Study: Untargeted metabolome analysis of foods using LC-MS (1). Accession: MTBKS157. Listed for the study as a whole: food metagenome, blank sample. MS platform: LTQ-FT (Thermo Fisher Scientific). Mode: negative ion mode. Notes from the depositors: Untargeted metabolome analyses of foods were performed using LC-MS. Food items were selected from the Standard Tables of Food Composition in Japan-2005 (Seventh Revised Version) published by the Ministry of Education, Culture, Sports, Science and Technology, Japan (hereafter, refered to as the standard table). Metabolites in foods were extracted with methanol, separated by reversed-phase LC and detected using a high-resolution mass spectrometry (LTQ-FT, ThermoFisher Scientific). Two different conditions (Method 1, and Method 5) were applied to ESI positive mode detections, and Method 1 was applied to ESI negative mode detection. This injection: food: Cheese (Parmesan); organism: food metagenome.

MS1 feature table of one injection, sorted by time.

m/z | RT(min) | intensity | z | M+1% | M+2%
259.130 | 34.96 | 3.3e4 | 1 | 14 | -
923.356 | 34.96 | 1.3e4 | 1 | 38 | -
1009.547 | 34.96 | 1.2e4 | 1 | 47 | -
586.219 | 35.00 | 1.2e4 | 1 | 30 | -
854.305 | 35.04 | 1.4e4 | 1 | 36 | -
615.278 | 35.09 | 1.5e4 | 1 | 25 | -
1018.488 | 35.09 | 1.5e4 | 1 | 48 | -
479.215 | 35.13 | 2.5e4 | 1 | 20 | -
341.125 | 35.13 | 2.0e4 | 1 | 21 | -
1096.598 | 35.13 | 1.3e4 | 1 | 66 | 17
1033.495 | 35.17 | 3.6e4 | 1 | 45 | 14
881.873 | 35.22 | 3.0e4 | 2 | 75 | -
1275.651 | 35.22 | 1.7e4 | 1 | 58 | 19
587.236 | 35.22 | 1.6e4 | 1 | 28 | -
583.310 | 35.22 | 1.1e4 | 1 | 29 | -
425.204 | 35.26 | 2.1e4 | 1 | 17 | -
626.315 | 35.31 | 1.8e4 | 1 | 34 | -
1206.516 | 35.31 | 1.4e4 | 1 | 53 | 17
864.437 | 35.39 | 6.1e4 | 1 | 39 | 9
364.188 | 35.39 | 5.5e4 | 1 | 19 | -
373.152 | 35.39 | 3.1e4 | - | - | -
243.171 | 35.39 | 1.8e4 | 1 | 18 | -
601.284 | 35.39 | 1.7e4 | 1 | 27 | -
833.416 | 35.43 | 1.3e4 | 1 | 46 | -
252.088 | 35.51 | 1.7e4 | - | - | -
744.440 | 35.54 | 1.7e4 | 1 | 42 | -
1208.669 | 35.54 | 1.2e4 | 1 | 72 | 16
613.822 | 35.58 | 1.1e4 | - | - | -
1106.564 | 35.62 | 3.2e4 | 1 | 55 | 24
259.130 | 35.62 | 3.0e4 | - | - | -
1094.476 | 35.65 | 1.3e4 | 1 | 52 | 22
690.524 | 35.65 | 1.2e4 | - | - | -
613.801 | 35.65 | 1.2e4 | - | - | -
1055.600 | 35.68 | 3.3e4 | 1 | 54 | 15
652.367 | 35.68 | 1.9e4 | 1 | 29 | -
1393.797 | 35.68 | 1.3e4 | 1 | 63 | -
587.308 | 35.68 | 1.2e4 | 1 | 25 | -
253.091 | 35.72 | 3.5e4 | - | - | -
717.404 | 35.72 | 1.2e4 | 1 | 28 | -
956.530 | 35.72 | 1.1e4 | 1 | 44 | -
